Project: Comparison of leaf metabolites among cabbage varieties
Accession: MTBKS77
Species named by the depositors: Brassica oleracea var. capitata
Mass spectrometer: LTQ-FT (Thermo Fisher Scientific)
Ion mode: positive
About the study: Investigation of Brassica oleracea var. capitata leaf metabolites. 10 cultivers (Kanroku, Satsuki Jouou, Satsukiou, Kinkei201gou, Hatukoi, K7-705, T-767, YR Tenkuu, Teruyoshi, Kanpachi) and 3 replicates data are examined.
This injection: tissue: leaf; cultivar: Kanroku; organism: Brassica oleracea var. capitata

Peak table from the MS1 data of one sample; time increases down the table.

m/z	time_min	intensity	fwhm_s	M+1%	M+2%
379.038	1.08	1.2e4	27	-	-
1361.215	1.08	9.2e3	11	-	-
642.276	1.08	8.7e3	8	-	-
1103.642	1.08	8.5e3	10	-	-
1102.557	1.08	4.8e3	13	-	-
307.989	1.24	1.3e4	7	-	-
1124.723	1.24	1.2e4	50	-	-
609.229	1.24	1.1e4	8	-	-
1217.475	1.24	5.0e3	26	-	-
311.004	1.27	4.7e3	7	-	-
1233.552	1.43	5.6e3	24	-	-
265.954	1.46	3.9e4	11	-	-
1123.721	1.46	1.9e4	48	-	-
309.986	1.46	8.7e3	8	-	-
812.403	1.46	4.9e3	14	-	-
609.229	1.49	9.1e3	14	-	-
843.456	1.49	8.3e3	101	-	-
267.953	1.49	7.3e3	25	-	-
1123.533	1.51	6.2e3	71	-	-
379.039	1.60	1.4e4	30	-	-
835.412	1.60	1.2e4	9	-	-
378.028	1.60	7.1e3	19	-	-
235.176	1.66	4.4e4	11	18	-
1360.763	1.66	4.1e4	9	171	-
308.006	1.66	3.7e4	11	34	76
810.340	1.66	3.3e4	9	104	-
810.455	1.66	3.2e4	9	93	-
641.271	1.66	3.1e4	11	-	-
834.409	1.66	2.6e4	9	77	-
307.989	1.66	2.4e4	11	-	-
818.398	1.66	2.2e4	9	72	-
269.948	1.66	1.7e4	11	-	-
609.229	1.66	1.6e4	7	-	-
1102.618	1.66	1.4e4	13	-	-
309.986	1.66	1.3e4	14	-	-
308.977	1.66	1.0e4	9	-	-
308.009	1.66	1.0e4	11	-	-
312.000	1.66	9.6e3	11	-	-
1369.258	1.66	9.2e3	9	-	-
811.942	1.66	8.4e3	14	-	-
223.522	1.66	8.4e3	16	-	-
810.326	1.66	8.2e3	19	-	-
1217.519	1.66	8.2e3	19	-	-
1220.570	1.66	7.4e3	17	-	-
267.945	1.66	6.1e3	11	-	-
311.992	1.69	4.2e4	7	-	-
1114.554	1.69	4.0e4	9	104	-
380.032	1.69	3.0e4	9	-	-
1101.619	1.69	2.9e4	16	72	-
1080.555	1.69	2.6e4	9	-	-
570.325	1.69	2.5e4	9	67	-
1080.888	1.69	2.4e4	11	-	-
608.274	1.69	1.8e4	11	-	-
821.908	1.69	1.7e4	13	-	-
818.369	1.69	1.5e4	9	61	-
376.028	1.69	1.4e4	16	-	-
829.390	1.69	1.4e4	10	-	-
265.949	1.69	1.2e4	11	-	-
267.949	1.69	1.1e4	17	-	-
1118.653	1.69	9.3e3	11	-	-
1141.662	1.69	7.3e3	62	-	-
309.977	1.69	7.0e3	11	-	-
834.357	1.69	4.6e3	21	-	-
309.004	1.89	2.4e4	8	-	-
610.273	1.98	1.2e4	20	-	-
309.986	1.98	8.7e3	13	-	-
818.899	1.98	5.5e3	10	-	-
822.411	1.98	5.1e3	45	-	-
1217.518	1.98	4.9e3	15	-	-
609.229	2.01	6.4e3	20	-	-
235.183	2.04	2.5e4	8	-	-
540.613	2.04	2.5e4	13	59	-
810.339	2.04	2.2e4	11	79	-
1123.720	2.04	1.9e4	62	-	-
311.999	2.04	8.2e3	8	-	-
265.953	2.23	3.4e4	8	-	-
267.951	2.26	4.8e4	22	-	-
540.947	2.26	3.3e4	8	-	-
610.306	2.26	1.8e4	8	-	-
811.877	2.26	1.3e4	11	-	-
1116.057	2.26	1.2e4	9	-	-
1495.776	2.26	1.2e4	16	-	-
541.281	2.26	9.9e3	21	-	-
1080.890	2.26	9.9e3	11	-	-
378.030	2.26	8.8e3	13	-	-
570.827	2.26	8.1e3	8	-	-
310.994	2.26	7.5e3	31	-	-
611.300	2.26	7.3e3	16	-	-
308.997	2.26	7.0e3	15	-	-
236.180	2.26	6.8e3	9	-	-
1081.224	2.26	6.7e3	13	-	-
308.977	2.26	6.6e3	9	-	-
821.892	2.26	6.3e3	11	-	-
265.949	2.26	6.2e3	19	-	-
1361.837	2.26	5.0e3	13	-	-
1102.617	2.33	7.8e3	28	-	-
265.955	2.36	1.7e4	10	-	-
1123.532	2.52	6.6e3	35	94	95
609.220	2.52	5.8e3	19	-	-
1361.655	2.52	4.7e3	14	-	-
309.991	2.54	4.3e4	9	-	-
235.176	2.54	2.8e4	33	-	-
610.273	2.54	2.3e4	12	-	-
311.988	2.54	1.4e4	7	-	-
1104.710	2.54	1.3e4	9	-	-
1080.889	2.54	8.4e3	9	-	-
818.366	2.54	7.0e3	13	-	-
378.025	2.54	5.8e3	9	-	-
1360.765	2.57	4.2e4	9	141	-
1114.556	2.57	3.9e4	9	94	-
380.032	2.57	3.1e4	5	-	-
834.410	2.57	2.5e4	9	83	-
641.272	2.57	2.5e4	9	29	-
1123.650	2.57	2.4e4	18	-	-
1101.633	2.57	2.4e4	11	79	-
657.267	2.57	1.6e4	9	-	-
269.948	2.57	1.6e4	9	-	-
1120.732	2.57	1.6e4	9	-	-
309.986	2.57	1.5e4	13	-	-
579.271	2.57	1.2e4	9	-	-
1101.775	2.57	1.2e4	9	-	-
818.398	2.57	1.2e4	12	72	-
608.275	2.57	1.1e4	11	-	-
1123.054	2.57	1.0e4	6	-	-
1080.557	2.57	9.5e3	14	-	-
1114.524	2.57	8.5e3	14	106	-
611.264	2.57	8.1e3	9	-	-
1217.474	2.57	7.9e3	9	-	-
1101.556	2.57	7.7e3	9	49	-
1217.518	2.57	7.6e3	16	-	-
613.277	2.57	6.7e3	6	-	-
1118.769	2.57	6.4e3	11	-	-
1119.653	2.57	5.2e3	13	-	-
1125.615	2.57	5.0e3	107	-	-
812.383	2.57	5.0e3	11	-	-
267.952	2.59	1.9e4	10	-	-
269.947	2.73	6.2e3	13	-	-
1102.615	2.78	7.3e3	13	41	-
378.041	2.78	5.5e3	13	-	-
236.180	2.78	4.6e3	17	-	-
380.032	2.81	2.0e4	19	-	-
308.004	2.84	4.6e4	26	7	5
265.954	2.84	4.2e4	23	-	-
540.612	2.84	2.7e4	10	76	-
269.948	2.84	9.8e3	7	-	-
376.038	2.97	4.1e4	10	-	-
236.184	2.97	2.3e4	12	-	-
609.269	3.06	3.4e4	26	-	-
1101.615	3.06	8.4e3	37	-	-
540.613	3.09	4.2e4	8	65	-
810.339	3.09	3.6e4	9	80	-
810.455	3.09	2.6e4	9	78	-
1362.268	3.09	2.3e4	11	-	-
834.410	3.09	2.2e4	9	-	-
819.418	3.09	2.1e4	9	-	-
1123.719	3.09	1.9e4	11	-	-
609.230	3.09	1.6e4	13	-	-
307.989	3.09	1.4e4	10	-	-
1080.890	3.09	1.1e4	11	101	-
610.240	3.09	1.1e4	11	-	-
309.986	3.09	1.0e4	15	-	-
822.411	3.09	7.4e3	22	-	-
1124.538	3.09	7.2e3	10	-	-
613.276	3.09	7.0e3	13	-	-
642.275	3.09	5.3e3	13	-	-
1103.640	3.09	5.2e3	10	-	-
1360.762	3.33	4.8e4	8	141	-
312.998	3.33	3.9e4	8	-	-
380.032	3.33	3.6e4	8	-	-
641.271	3.33	2.9e4	8	-	-
834.410	3.33	2.1e4	8	37	-
1102.636	3.33	1.8e4	8	-	-
811.877	3.33	1.6e4	8	-	-
818.398	3.33	1.5e4	10	22	-
379.038	3.33	1.4e4	24	-	-
1124.722	3.33	1.4e4	158	-	-
269.948	3.33	1.4e4	8	-	-
1080.555	3.33	1.3e4	8	-	-
829.391	3.33	1.3e4	8	-	-
579.270	3.33	1.3e4	8	-	-
1101.772	3.33	1.2e4	8	-	-
609.229	3.33	1.2e4	10	-	-
1116.058	3.33	1.2e4	8	87	-
657.266	3.33	1.1e4	8	-	-
608.274	3.33	1.0e4	8	-	-
308.997	3.33	1.0e4	8	-	-
818.369	3.33	9.5e3	8	-	-
1080.889	3.33	9.1e3	15	-	-
1495.771	3.33	8.4e3	11	-	-
1101.557	3.33	7.2e3	6	-	-
267.946	3.33	7.1e3	10	-	-
1220.563	3.33	6.3e3	11	-	-
812.917	3.33	6.0e3	10	-	-
378.028	3.33	5.2e3	30	-	-
309.004	3.44	4.3e4	10	-	-
311.002	3.44	3.1e4	10	-	-
236.184	3.44	2.7e4	11	-	-
984.313	3.46	4.6e3	31	-	-
811.401	3.59	4.7e4	8	-	-
1361.764	3.59	4.5e4	9	30	-
235.183	3.59	4.0e4	8	-	-
235.176	3.59	3.3e4	24	-	-
1114.554	3.59	2.4e4	8	119	-
1362.265	3.59	2.2e4	8	-	-
834.409	3.59	1.7e4	9	102	-
310.003	3.59	1.7e4	9	-	-
610.306	3.59	1.6e4	8	32	-
626.279	3.59	1.4e4	8	-	-
1336.875	3.59	1.1e4	56	-	-
308.997	3.59	1.1e4	8	-	-
611.263	3.59	1.0e4	8	-	-
818.871	3.59	8.2e3	11	-	-
265.948	3.59	7.5e3	11	-	-
610.240	3.59	7.5e3	9	-	-
223.528	3.59	7.3e3	13	-	-
1123.050	3.59	6.9e3	14	-	-
1114.982	3.59	6.8e3	13	-	-
829.891	3.59	6.4e3	13	-	-
1080.219	3.59	6.2e3	9	-	-
1118.650	3.59	6.0e3	22	-	-
1361.157	3.59	5.6e3	14	-	-
625.289	3.59	5.5e3	13	-	-
810.340	3.62	3.3e4	8	79	-
380.032	3.62	2.6e4	16	-	-
641.271	3.62	2.5e4	9	-	-
810.455	3.62	2.3e4	9	99	-
307.989	3.62	2.0e4	8	-	-
313.992	3.62	1.2e4	9	-	-
1102.637	3.62	9.3e3	24	-	-
1217.469	3.62	8.3e3	11	-	-
1101.558	3.62	7.3e3	27	-	-
810.339	3.73	2.5e4	8	-	-
269.948	3.73	1.2e4	11	-	-
1114.522	3.73	4.8e3	19	-	-
1141.658	3.81	5.2e3	18	-	-
1125.725	3.89	4.8e3	18	-	-
1361.764	3.92	4.0e4	14	-	-
609.238	3.92	3.5e4	8	20	-
1360.761	3.92	2.9e4	14	-	-
1362.265	3.92	2.2e4	14	-	-
609.230	3.92	1.3e4	16	-	-
1102.772	3.92	6.5e3	22	-	-
1126.546	3.92	4.7e3	11	-	-
308.997	3.95	7.4e3	19	-	-
310.994	3.95	6.4e3	48	-	-
1495.780	3.97	1.3e4	35	-	-
812.408	3.97	1.1e4	9	-	-
265.949	3.97	1.0e4	9	-	-
810.324	3.97	9.5e3	14	-	-
1233.549	3.97	6.1e3	11	-	-
1125.602	3.97	4.7e3	19	-	-
812.422	4.04	3.8e4	16	-	-
1115.556	4.04	3.1e4	16	-	-
311.992	4.04	3.0e4	13	-	-
811.903	4.04	2.9e4	13	-	-
1101.618	4.04	2.7e4	22	62	-
377.041	4.04	2.4e4	8	-	-
818.397	4.04	2.3e4	9	58	-
1080.554	4.04	2.0e4	20	-	-
811.877	4.04	1.9e4	16	-	-
834.910	4.04	1.8e4	18	-	-
378.031	4.04	1.8e4	18	-	-
1116.056	4.04	1.6e4	16	-	-
1120.729	4.04	1.3e4	22	-	-
267.949	4.04	1.2e4	13	-	-
1080.887	4.04	1.1e4	14	161	-
1220.562	4.04	1.1e4	6	-	-
818.369	4.04	1.1e4	20	97	-
611.277	4.04	9.2e3	14	-	-
308.977	4.04	9.2e3	14	-	-
378.026	4.04	8.8e3	11	-	-
811.941	4.04	8.5e3	11	-	-
312.000	4.04	7.3e3	9	-	-
607.242	4.04	7.0e3	6	-	-
267.946	4.04	7.0e3	23	-	-
309.985	4.19	7.6e3	10	-	-
1118.725	4.22	4.5e4	10	-	-
1360.766	4.22	4.1e4	8	145	-
811.441	4.22	3.1e4	6	-	-
1114.556	4.22	2.8e4	10	131	-
1101.632	4.22	2.6e4	12	61	28
641.272	4.22	2.5e4	8	-	-
834.410	4.22	2.2e4	10	107	-
612.290	4.22	1.9e4	10	-	-
657.267	4.22	1.7e4	10	-	-
269.948	4.22	1.7e4	8	-	-
579.271	4.22	1.5e4	8	-	-
1104.709	4.22	1.3e4	10	-	-
608.275	4.22	1.3e4	10	-	-
1120.730	4.22	1.2e4	10	-	-
1080.557	4.22	1.0e4	8	-	-
1101.556	4.22	9.0e3	10	72	-
1081.226	4.22	8.6e3	8	-	-
223.523	4.22	7.4e3	15	-	-
611.301	4.22	7.0e3	10	-	-
829.392	4.22	7.0e3	15	-	-
235.174	4.22	6.8e3	10	-	-
1280.557	4.22	5.6e3	10	-	-
1217.477	4.22	5.4e3	12	-	-
1125.614	4.22	5.3e3	125	43	-
1218.614	4.22	4.6e3	13	-	-
609.269	4.30	2.3e4	9	-	-
265.954	4.45	4.1e4	10	-	-
267.951	4.45	4.0e4	12	-	-
810.437	4.45	3.8e4	12	94	-
812.423	4.45	2.0e4	12	-	-
312.998	4.45	2.0e4	13	-	-
810.456	4.45	1.8e4	12	-	-
269.948	4.45	1.1e4	12	-	-
235.183	4.53	2.7e4	8	-	-
541.283	4.53	8.8e3	18	-	-
609.216	4.53	4.9e3	12	-	-
235.178	4.56	2.4e4	13	-	-
376.031	4.59	5.1e3	40	-	-
540.613	4.64	4.0e4	10	77	-
818.917	4.64	3.8e4	20	-	-
1123.650	4.64	3.2e4	33	-	-
810.339	4.64	3.2e4	17	91	-
1362.274	4.64	2.5e4	8	26	-
834.411	4.64	1.6e4	8	94	-
819.418	4.64	1.5e4	20	-	-
313.992	4.64	1.4e4	8	-	-
811.907	4.64	1.2e4	8	-	-
309.986	4.64	1.2e4	18	-	-
610.240	4.64	8.6e3	18	-	-
1218.523	4.64	8.1e3	18	34	-
811.460	4.64	8.0e3	10	-	-
609.220	4.64	7.2e3	15	48	-
1360.710	4.64	6.9e3	15	109	-
822.412	4.64	6.8e3	41	-	-
1141.661	4.64	5.4e3	123	-	-
611.301	4.64	4.7e3	27	-	-
1126.050	4.72	5.3e3	21	-	-
609.230	4.78	9.2e3	17	-	-
1217.474	4.78	4.7e3	22	-	-
236.184	4.81	4.4e4	15	-	-
818.415	4.81	3.6e4	15	-	-
267.951	4.81	3.3e4	9	-	-
609.238	4.81	2.8e4	17	-	-
1360.764	4.81	2.4e4	13	156	-
1115.557	4.81	1.4e4	15	-	-
810.957	4.81	1.2e4	15	-	-
379.039	4.81	1.2e4	13	-	-
811.440	4.81	1.2e4	15	-	-
1362.771	4.81	1.2e4	27	-	-
307.989	4.81	9.2e3	23	-	-
313.992	4.81	8.7e3	11	-	-
309.986	4.81	6.5e3	5	-	-
835.413	4.81	5.8e3	32	-	-
1123.721	4.84	2.1e4	60	-	-
1080.889	4.84	7.5e3	10	-	-
819.919	4.84	5.9e3	10	-	-
311.992	4.90	1.7e4	8	-	-
811.879	4.90	1.0e4	13	-	-
818.898	4.90	8.0e3	13	-	-
812.406	4.90	8.0e3	12	-	-
818.369	4.90	7.1e3	10	-	-
308.997	4.90	6.3e3	10	-	-
821.389	4.90	5.7e3	15	-	-
829.893	4.90	5.3e3	13	-	-
1233.553	4.90	4.9e3	12	-	-
235.179	5.04	2.3e4	19	-	-
236.184	5.29	2.4e4	9	-	-
311.001	5.35	3.0e4	8	-	-
380.032	5.40	1.5e4	13	-	-
307.994	5.43	4.5e4	11	17	103
818.914	5.43	2.8e4	9	-	-
811.401	5.43	2.7e4	19	-	-
235.176	5.43	2.5e4	11	-	-
1114.553	5.43	1.5e4	18	86	-
311.992	5.43	1.3e4	9	-	-
819.417	5.43	1.3e4	18	-	-
540.946	5.43	1.2e4	9	-	-
1101.617	5.43	1.1e4	13	66	42
811.902	5.43	1.1e4	9	-	-
311.988	5.43	1.0e4	11	-	-
818.368	5.43	6.7e3	7	58	-
611.300	5.43	5.2e3	21	-	-
311.998	5.45	9.9e3	5	-	-
1120.730	5.45	7.1e3	31	-	-
267.949	5.45	6.4e3	9	-	-
267.951	5.54	4.7e4	19	-	-
540.613	5.54	3.8e4	8	69	-
380.032	5.54	2.3e4	25	-	-
1362.269	5.54	2.1e4	8	-	-
834.410	5.54	1.5e4	8	108	-
1362.770	5.54	1.1e4	8	-	-
269.948	5.54	1.1e4	18	-	-
657.266	5.54	9.4e3	40	-	-
818.397	5.54	8.8e3	23	-	-
309.986	5.54	8.2e3	7	-	-
1126.047	5.54	5.6e3	27	-	-
1124.537	5.54	5.3e3	8	-	-
580.274	5.54	4.9e3	13	-	-
265.956	5.54	4.7e3	19	-	-
1220.566	5.54	4.7e3	62	-	-
311.999	5.71	6.2e3	7	-	-
811.376	5.74	3.4e4	7	-	-
235.176	5.74	3.0e4	17	-	-
312.998	5.74	1.8e4	11	-	-
